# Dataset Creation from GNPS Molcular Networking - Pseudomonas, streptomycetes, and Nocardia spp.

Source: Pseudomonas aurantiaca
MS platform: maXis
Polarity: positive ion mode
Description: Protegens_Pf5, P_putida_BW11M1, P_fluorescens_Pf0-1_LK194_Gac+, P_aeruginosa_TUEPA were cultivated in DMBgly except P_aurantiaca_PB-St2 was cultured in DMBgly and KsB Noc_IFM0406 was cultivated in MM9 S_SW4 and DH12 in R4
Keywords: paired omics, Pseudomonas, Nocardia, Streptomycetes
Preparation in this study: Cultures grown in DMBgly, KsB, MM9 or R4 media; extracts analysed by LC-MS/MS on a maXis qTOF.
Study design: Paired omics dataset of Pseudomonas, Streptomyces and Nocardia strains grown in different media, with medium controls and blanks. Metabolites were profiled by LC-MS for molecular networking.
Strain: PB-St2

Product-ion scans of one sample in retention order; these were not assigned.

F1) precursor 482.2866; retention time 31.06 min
172.0762 12
190.0869 19
192.0452 20
209.0717 13
217.0532 30
251.2380 9
312.1580 32
319.2179 42
320.2216 8
321.2800 9
337.2284 20
354.1867 19
355.1945 100
356.1976 18
357.1920 16
363.2516 43
364.2550 10
373.2049 39
467.2838 67
468.2872 16
469.2817 13
482.2889 43

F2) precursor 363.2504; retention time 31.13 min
111.0807 8
120.0448 3
209.0719 28
210.0749 4
222.0795 82
223.0836 16
228.0334 3
236.0950 5
251.1187 100
252.1220 17
265.1342 33
266.1369 7
312.2331 98
313.2361 25
314.2404 4
330.0673 5
330.2435 16
331.2464 5
346.2030 4
361.1241 3
361.2563 3
363.2487 4

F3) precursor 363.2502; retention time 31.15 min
111.0806 7
120.0448 3
209.0719 15
210.0751 2
222.0791 44
223.0835 8
228.0326 3
236.0947 4
251.1183 56
252.1219 12
265.1340 17
266.1371 3
312.2329 100
313.2365 25
314.2392 3
330.0676 4
330.2434 18
331.2470 5
335.1757 2
346.2054 2
361.2562 4
363.2505 4

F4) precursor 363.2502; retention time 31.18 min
111.0806 3
120.0447 2
209.0719 11
210.0756 2
222.0794 27
223.0842 4
228.0327 3
236.0945 3
251.1184 36
252.1223 5
265.1339 11
266.1376 3
312.2330 100
313.2359 27
314.2399 4
330.0677 4
330.2434 16
331.2469 5
361.2560 3
361.3217 3
363.2497 6

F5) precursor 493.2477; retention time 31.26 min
101.0713 25
225.0666 8
235.0872 21
247.0875 10
248.0949 13
249.1027 12
250.1109 70
251.1167 22
260.0952 14
261.1021 9
263.1185 17
264.1253 8
277.1344 41
278.1391 11
289.1343 29
290.1401 12
412.2496 17
437.2371 9
445.2277 11
479.2471 11
491.5315 100
493.2504 10

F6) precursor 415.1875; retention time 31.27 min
57.0697 8
116.0532 100
117.0557 6
172.1160 33
195.1167 5
209.0715 4
210.0935 8
221.1543 38
243.0731 8
247.0979 9
259.1703 5
277.2173 5
368.2957 8
373.2516 4
382.0168 6
396.2910 22
397.2946 9
412.3049 33
413.2271 6
413.3109 10
413.3207 9
415.1896 12

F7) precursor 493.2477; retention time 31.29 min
101.0713 28
235.0871 29
247.0871 15
248.0951 18
249.1025 15
250.1107 100
251.1160 25
260.0949 18
261.1020 14
263.1186 21
264.1257 13
265.1342 13
277.1343 48
278.1395 13
283.2647 14
289.1341 39
290.1409 15
437.2371 21
445.2286 21
455.2478 13
479.2473 21
491.5312 95

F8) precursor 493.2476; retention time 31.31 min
101.0712 21
235.0873 37
247.0872 20
248.0951 18
250.1106 95
251.1155 21
260.0952 19
261.1022 20
263.1187 40
264.1256 22
265.1339 20
277.1341 60
278.1390 17
283.2642 17
289.1343 51
290.1413 14
303.1499 18
437.2368 29
445.2289 35
455.2469 17
479.2476 31
491.5313 100

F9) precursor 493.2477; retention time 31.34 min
101.0712 14
235.0871 49
247.0875 17
248.0949 23
249.1026 14
250.1110 79
251.1150 19
260.0950 22
261.1023 23
263.1187 49
264.1256 26
265.1339 25
277.1341 88
278.1390 23
289.1347 48
290.1401 18
303.1499 19
437.2370 23
445.2287 44
446.2314 15
479.2474 26
491.5312 100

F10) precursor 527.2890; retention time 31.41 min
143.0859 3
235.0871 4
248.0949 7
249.1006 2
250.1104 100
251.1140 21
252.1210 2
277.1341 19
278.1379 5
290.1419 8
449.2597 3
466.2260 3
477.2548 4
478.2590 2
493.2495 3
495.2650 17
496.2685 6

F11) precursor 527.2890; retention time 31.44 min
143.0860 2
235.0872 5
248.0950 8
249.1008 3
250.1104 100
251.1140 22
252.1214 2
277.1342 23
278.1382 7
279.1487 2
290.1419 8
291.1461 2
449.2597 2
466.2260 2
477.2545 4
493.2497 6
494.2530 3
495.2648 13
496.2684 5

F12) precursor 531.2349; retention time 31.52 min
203.0376 4
209.0715 17
210.0749 3
233.1542 5
236.9988 21
238.0018 3
238.9957 15
239.0129 2
240.9927 2
250.1108 7
251.1140 8
339.1634 3
367.1578 4
457.2859 3
493.2630 15
494.2662 6
495.2609 6
496.2662 4
529.2394 100
531.2371 98

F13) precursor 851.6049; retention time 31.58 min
493.2521 1
851.6083 100

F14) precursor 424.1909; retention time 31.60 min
203.0013 31
204.9990 10
209.0715 14
220.0276 100
221.0305 13
221.0711 11
222.0250 27
222.0791 17
235.0868 11
238.9778 86
240.9748 59
256.0045 48
258.0014 31
388.2161 48
389.2201 11
390.2127 18
405.1966 26
406.2007 10
407.2119 17
421.3297 29
422.3329 14
424.1927 92

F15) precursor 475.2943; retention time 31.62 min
181.0764 2
209.0714 69
210.0754 11
211.0864 3
267.2325 100
268.2360 20
269.2390 2
475.2967 8

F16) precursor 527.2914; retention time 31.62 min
143.0860 2
235.0871 4
248.0950 7
249.1006 2
250.1105 100
251.1142 20
252.1210 2
277.1341 19
278.1379 5
290.1422 8
449.2599 3
466.2261 3
477.2548 5
478.2597 2
493.2507 2
495.2651 19
496.2684 7

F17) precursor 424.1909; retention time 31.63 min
203.0012 26
209.0716 11
220.0279 99
221.0313 11
221.0711 10
222.0247 30
222.0793 9
238.9780 100
239.9808 12
240.9750 59
241.9784 7
256.0047 60
258.0018 30
388.2158 41
389.2195 10
390.2133 12
405.1969 22
406.1998 8
407.2137 12
421.3300 32
422.3326 13
424.1928 98

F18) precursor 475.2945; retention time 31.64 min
181.0763 2
209.0715 71
210.0754 12
211.0863 3
267.2325 100
268.2360 21
269.2394 2
475.2967 9

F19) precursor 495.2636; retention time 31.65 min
186.0920 4
204.1024 6
221.1542 13
235.0871 34
236.0909 5
248.0949 7
249.1018 4
250.1109 30
251.1148 5
277.1344 100
278.1386 24
279.1443 3
290.1414 3
305.2493 4
318.1608 3
359.2951 3
390.1734 11
391.1768 3
445.2286 6
492.5346 6
493.5376 4
495.2655 3

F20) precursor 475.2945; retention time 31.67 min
181.0766 2
209.0715 70
210.0755 12
211.0864 3
267.2326 100
268.2361 21
269.2390 2
475.2968 9

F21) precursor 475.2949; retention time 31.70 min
181.0764 2
209.0714 70
210.0757 12
211.0866 3
267.2325 100
268.2361 20
269.2390 2
475.2964 9

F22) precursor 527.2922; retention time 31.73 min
143.0860 3
235.0872 3
248.0953 6
250.1107 100
251.1143 20
252.1222 2
277.1343 17
278.1380 4
290.1422 8
449.2602 4
466.2263 3
477.2553 5
478.2599 2
495.2656 22
496.2690 8
525.3777 8

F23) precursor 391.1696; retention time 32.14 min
120.0447 1
209.0716 1
250.0067 3
252.0040 1
263.0149 1
265.0116 1
282.2224 3
359.3068 5
360.3106 1
391.1713 100

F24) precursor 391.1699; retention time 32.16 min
120.0444 1
250.0068 3
252.0038 2
263.0143 1
265.0114 1
282.2229 1
359.3067 2
391.1711 100

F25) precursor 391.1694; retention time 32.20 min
250.0068 3
251.0123 1
252.0038 2
263.0144 1
265.0120 1
282.2223 1
359.3067 1
391.1711 100

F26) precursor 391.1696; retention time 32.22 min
250.0064 3
251.0121 1
252.0035 1
263.0147 1
265.0113 1
391.1709 100

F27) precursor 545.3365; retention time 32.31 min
181.0765 4
209.0715 100
210.0748 15
212.1080 4
221.1542 64
222.1577 10
305.2483 21
306.2520 4
343.2641 11
389.2234 2
411.2903 6
513.3131 7
514.3156 2
543.3886 3

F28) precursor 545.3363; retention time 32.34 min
181.0764 3
209.0715 100
210.0748 15
221.1542 63
222.1575 10
305.2484 22
306.2518 5
343.2639 10
411.2906 2
513.3127 7
514.3156 2

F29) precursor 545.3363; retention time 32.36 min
181.0763 4
209.0715 100
210.0746 15
221.1543 64
222.1574 10
305.2484 23
306.2515 5
343.2643 9
513.3127 7
514.3149 2

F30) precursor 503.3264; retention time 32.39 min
181.0764 3
209.0713 85
210.0754 14
211.0865 5
295.2638 100
296.2672 28
297.2703 3
503.3279 11
